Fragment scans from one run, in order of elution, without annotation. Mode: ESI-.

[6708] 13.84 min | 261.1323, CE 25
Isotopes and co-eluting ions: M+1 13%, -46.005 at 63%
261.133 ... 515
214.924 ... 84
187.096 ... 999
169.084 ... 34
126.903 ... 283
125.105 ... 58
125.095 ... 423
110.930 ... 33
90.932 ... 54

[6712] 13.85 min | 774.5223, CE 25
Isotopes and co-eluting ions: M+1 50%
126.903 ... 999

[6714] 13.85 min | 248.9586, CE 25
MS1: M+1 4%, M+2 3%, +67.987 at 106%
180.911 ... 99
112.984 ... 999

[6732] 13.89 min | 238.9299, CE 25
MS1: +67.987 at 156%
195.137 ... 79
195.099 ... 40
171.010 ... 37
126.903 ... 129
112.984 ... 79
102.955 ... 999
96.958 ... 61

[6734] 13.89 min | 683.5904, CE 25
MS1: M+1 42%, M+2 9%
635.488 ... 574
366.140 ... 549
301.619 ... 563
229.334 ... 999
229.310 ... 695
129.382 ... 573
109.190 ... 576

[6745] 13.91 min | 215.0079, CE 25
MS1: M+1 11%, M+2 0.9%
215.127 ... 6
215.056 ... 6
215.008 ... 999
214.969 ... 5
214.959 ... 9

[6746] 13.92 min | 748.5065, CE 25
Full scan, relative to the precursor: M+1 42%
126.903 ... 999

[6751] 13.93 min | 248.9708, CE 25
248.971 ... 527
180.911 ... 97
136.908 ... 32
112.984 ... 999

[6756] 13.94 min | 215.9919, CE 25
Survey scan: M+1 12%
215.992 ... 999
144.007 ... 22

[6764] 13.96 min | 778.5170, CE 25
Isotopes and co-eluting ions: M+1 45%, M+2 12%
722.135 ... 46
583.741 ... 39
434.338 ... 44
281.794 ... 53
264.763 ... 45
144.871 ... 41
126.903 ... 999
112.984 ... 44
80.101 ... 39

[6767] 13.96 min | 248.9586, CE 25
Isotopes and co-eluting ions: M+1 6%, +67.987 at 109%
180.911 ... 93
136.908 ... 34
112.984 ... 999

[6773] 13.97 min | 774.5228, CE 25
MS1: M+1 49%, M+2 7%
126.903 ... 999

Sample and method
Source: Mus musculus
Acquired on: Thermo Q Exactive Plus Orbitrap
Study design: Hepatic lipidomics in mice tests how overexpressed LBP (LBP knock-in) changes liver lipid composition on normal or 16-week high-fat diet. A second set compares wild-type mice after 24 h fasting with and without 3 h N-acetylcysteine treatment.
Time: 16 weeks
Material: liver
Genotype: wild type
Treatment: high-fat diet
Method: negative mode, reversed phase C18
Data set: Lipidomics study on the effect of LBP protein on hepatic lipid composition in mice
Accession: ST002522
